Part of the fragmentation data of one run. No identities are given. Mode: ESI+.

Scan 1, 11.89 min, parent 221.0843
strong (>30%): 149.0228
medium (5-30%): 73.0465 75.0433 91.0569 209.0111
weak (<5%): 45.0334 57.0698 91.9666 93.0539 93.0692 107.0849 121.0274 121.1006 123.0800 162.1631 177.0546 207.0326

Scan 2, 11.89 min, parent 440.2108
strong (>30%): 119.0852
weak (<5%): 79.0408 82.9073 115.8513

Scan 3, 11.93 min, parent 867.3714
strong (>30%): 437.1942 453.1695
medium (5-30%): 181.5796 437.2556
weak (<5%): 135.8054 178.3297

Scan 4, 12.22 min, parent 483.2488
strong (>30%): 69.0445 119.0852
medium (5-30%): 127.9017 351.8049

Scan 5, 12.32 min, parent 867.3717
strong (>30%): 437.1912 453.1670
weak (<5%): 86.0569 114.0911 227.8807 264.3160 338.8425 352.9540 391.2217 407.0511 478.2202 479.0641 493.3924 617.3939 657.9100 701.8943

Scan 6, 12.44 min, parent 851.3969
strong (>30%): 437.1928 438.1964 439.1995
weak (<5%): 94.8548 108.1423 122.9851 123.1467 143.0323 152.1410

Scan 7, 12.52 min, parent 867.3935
strong (>30%): 437.1933 453.1816
medium (5-30%): 74.1046 108.0131 827.2491

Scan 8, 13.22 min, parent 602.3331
strong (>30%): 119.0852 120.0885
medium (5-30%): 161.9274 273.7452 349.1253
weak (<5%): 69.9907 292.2090 337.9476 360.0470

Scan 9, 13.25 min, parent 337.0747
strong (>30%): 337.0751
medium (5-30%): 59.0489 81.0696 95.0854 111.0434
weak (<5%): 54.9034 83.0344 136.9169

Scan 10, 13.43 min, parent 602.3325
strong (>30%): 119.0853 120.0886
weak (<5%): 300.1004 538.3954

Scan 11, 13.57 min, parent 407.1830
strong (>30%): 181.5739 407.1823
medium (5-30%): 54.2293 59.3156 65.1368 67.7808 69.3866 70.3392 94.2614 133.0643 160.5356

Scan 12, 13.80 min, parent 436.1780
strong (>30%): 119.0850 120.0884
weak (<5%): 98.0895 151.1450

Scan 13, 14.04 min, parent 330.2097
strong (>30%): 91.0539 149.0229
medium (5-30%): 98.9838 201.1115

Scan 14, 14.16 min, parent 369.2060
strong (>30%): 119.0855
medium (5-30%): 149.0448 167.0554 299.0617
weak (<5%): 73.0468 133.0647 135.0805 225.0428 281.0515 327.0776

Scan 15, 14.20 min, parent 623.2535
strong (>30%): 511.1274 567.1899
medium (5-30%): 239.0470 337.0266 379.0332 455.0641 623.2549
weak (<5%): 83.0494 136.8965 147.1171 174.0684 204.0583 532.5693

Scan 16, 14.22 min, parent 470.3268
strong (>30%): 102.1274
medium (5-30%): 184.0729 185.0756 186.0771 470.3233
weak (<5%): 64.0339 119.0851 126.9550 249.0250

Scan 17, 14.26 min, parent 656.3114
strong (>30%): 565.2108 621.2732
medium (5-30%): 509.1481 583.2210
weak (<5%): 85.9087 124.9560 160.9507 226.2203 371.6979 401.7956

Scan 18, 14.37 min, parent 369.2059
strong (>30%): 119.0854 149.0446 167.0553
medium (5-30%): 281.0508 299.0613
weak (<5%): 73.0468 91.0572 133.0646 225.0423 327.0772

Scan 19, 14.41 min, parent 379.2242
strong (>30%): 379.2259
medium (5-30%): 71.0854 83.0857 85.1008 89.0595 95.0854 100.1121 105.0331 121.1010 123.1165 133.0853 149.0234 197.1598 202.1073 209.0603 319.2246 323.1745
weak (<5%): 109.1009

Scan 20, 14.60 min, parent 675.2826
strong (>30%): 675.2800
medium (5-30%): 89.0595 96.9798 133.0854 384.1190 632.9175

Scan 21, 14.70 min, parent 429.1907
strong (>30%): 133.0645
medium (5-30%): 73.0466 91.0570 98.9839 149.0444 185.1167 204.1312 359.0289
weak (<5%): 67.9933 69.0336 72.0884 80.9426 99.0439 99.8537 105.0706 111.0440 119.0852 139.1118 140.1144 167.0555 168.0922 186.1203 203.1273 205.1342 208.9526 279.1221 287.2123 341.0183 374.9360

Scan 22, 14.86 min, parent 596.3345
strong (>30%): 184.0730
medium (5-30%): 185.0761 213.0542 227.2005 411.1030
weak (<5%): 257.9156 267.7016

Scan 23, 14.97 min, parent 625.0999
strong (>30%): 87.0437
medium (5-30%): 221.0839 222.0846 225.0422 239.0940 240.0952 296.1035 299.0607 547.0551
weak (<5%): 73.0468 104.1068 130.0495 149.0442 150.0439 167.0543 226.0426 281.0482 282.0500 295.1031 300.0622 314.1136 369.1183 370.1231 589.6271

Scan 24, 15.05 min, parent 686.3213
strong (>30%): 565.2125 621.2744
medium (5-30%): 433.1163 509.1501 539.1588 595.2236
weak (<5%): 69.0286 69.0322 83.0491 102.0922 104.1068 126.0963 147.0802 210.2089 253.1002 272.1237 355.0706 359.0295 360.0295 361.0300 369.1826 377.0553 407.0647 431.0862 469.4022 507.2484 565.1075 565.1365 566.3207 623.2828

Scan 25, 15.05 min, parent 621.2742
strong (>30%): 565.2125 621.2747
medium (5-30%): 83.0491 239.0469 377.0556 433.1182 509.1496
weak (<5%): 69.0286 69.0326 147.1162 178.0497 186.2149 197.0361 199.1385 253.0994 255.0777 295.1107 313.1214 369.1833 393.0836 453.0890 565.1343

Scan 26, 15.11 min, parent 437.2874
strong (>30%): 437.2878
medium (5-30%): 71.0851 85.1009 89.0598 103.0388 133.0857 268.8209 321.2391
weak (<5%): 361.0413

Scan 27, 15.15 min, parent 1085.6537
strong (>30%): 104.1082 483.2559 507.2558
medium (5-30%): 86.0975 146.9835 542.3306 566.3294
weak (<5%): 88.0650 120.1081 135.8533 189.9949

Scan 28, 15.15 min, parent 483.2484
strong (>30%): 146.9816 483.2470
medium (5-30%): 104.1068 105.1103 184.0730 185.0762 337.2733
weak (<5%): 67.0543 69.0699 81.0698 83.0854 86.0964 95.0854 97.1012 107.0854 109.1010 119.0852 121.1008 123.1162 176.9920 359.2548 439.2213 465.3163

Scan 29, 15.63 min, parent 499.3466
strong (>30%): 184.0731 185.0764 186.0776
medium (5-30%): 187.0806
weak (<5%): 86.0961 87.0995 89.0594 104.1065 121.0644 124.9999 133.0855 159.0650 165.0906 261.2207 305.2476 481.3367 499.3514

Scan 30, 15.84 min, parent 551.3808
strong (>30%): 146.9812 347.3363 493.3107
medium (5-30%): 86.0961 147.9847 346.3328 492.3074
weak (<5%): 87.0995 104.1066 149.0442 167.0551 221.0843 222.0861 223.0817 225.0419 239.0943 240.0956 241.0923 368.3129 369.3181

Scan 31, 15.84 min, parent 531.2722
strong (>30%): 119.0854 184.0733
medium (5-30%): 133.0646 185.0765 186.0777
weak (<5%): 86.0963 91.0541 111.0439 235.1482 263.1281

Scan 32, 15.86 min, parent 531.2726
strong (>30%): 119.0852 120.0885
medium (5-30%): 133.0645 134.0678 184.0731 185.0764 186.0776
weak (<5%): 81.0333 89.0594 111.0437 133.0852 187.0808

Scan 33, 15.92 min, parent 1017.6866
strong (>30%): 184.0732
medium (5-30%): 104.1070 496.3390 522.3544
weak (<5%): 86.0964 124.9998 478.3284 504.3447

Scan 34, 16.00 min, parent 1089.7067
strong (>30%): 184.0758
medium (5-30%): 86.0975 104.1083 459.2569 478.3372 496.3484 535.2889 594.3853
weak (<5%): 125.0014 146.9837 313.2767 321.7555 486.2148 518.3256 600.6829

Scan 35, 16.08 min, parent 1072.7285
strong (>30%): 104.1084 485.2721 492.3163
medium (5-30%): 86.0976 146.9838 544.3471 551.3909
weak (<5%): 184.0758 339.2953 346.3388 485.1482 485.1868 486.2739 491.3073 492.1885 492.2271 529.4080

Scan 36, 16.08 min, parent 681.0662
strong (>30%): 104.0338
medium (5-30%): 75.9907 171.1150 636.2318

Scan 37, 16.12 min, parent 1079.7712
strong (>30%): 104.1081 492.3148 493.3181 494.3206
medium (5-30%): 86.0973 105.1115 146.9834 551.3890 552.3927 553.3957
weak (<5%): 87.1004 147.9872 184.0747 269.1408 346.3376 347.3414 350.0413 690.8433

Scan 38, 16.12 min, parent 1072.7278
strong (>30%): 104.1084 493.3199
medium (5-30%): 86.0975 105.1118 146.9838 184.0762 485.2728 486.2759 487.2779 492.3167 494.3221 545.3492 546.3543 551.3910 552.3945
weak (<5%): 179.8112 286.3511 340.2991 346.3381 460.8922 529.4066 544.3479 553.3984 604.7172

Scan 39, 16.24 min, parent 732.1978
strong (>30%): 210.1851 236.1644
medium (5-30%): 175.1480 184.0730 192.1747 218.1535 254.1753
weak (<5%): 81.0698 93.0697 93.9872 95.0851 107.0853 109.1012 111.0806 119.0850 133.1014 147.1159 193.1588 208.1696 210.2083 236.1921 237.2495 284.2725 680.2264

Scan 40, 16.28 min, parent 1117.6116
strong (>30%): 481.3138
medium (5-30%): 296.8773 421.2919 560.4747
weak (<5%): 125.1438 150.1855

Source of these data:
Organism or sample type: Homo sapiens
MS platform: Orbitrap Eclipse
Material: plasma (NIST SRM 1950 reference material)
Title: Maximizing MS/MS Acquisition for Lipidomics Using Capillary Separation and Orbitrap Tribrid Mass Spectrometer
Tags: lipidomics, nanoLC, tribrid instrument
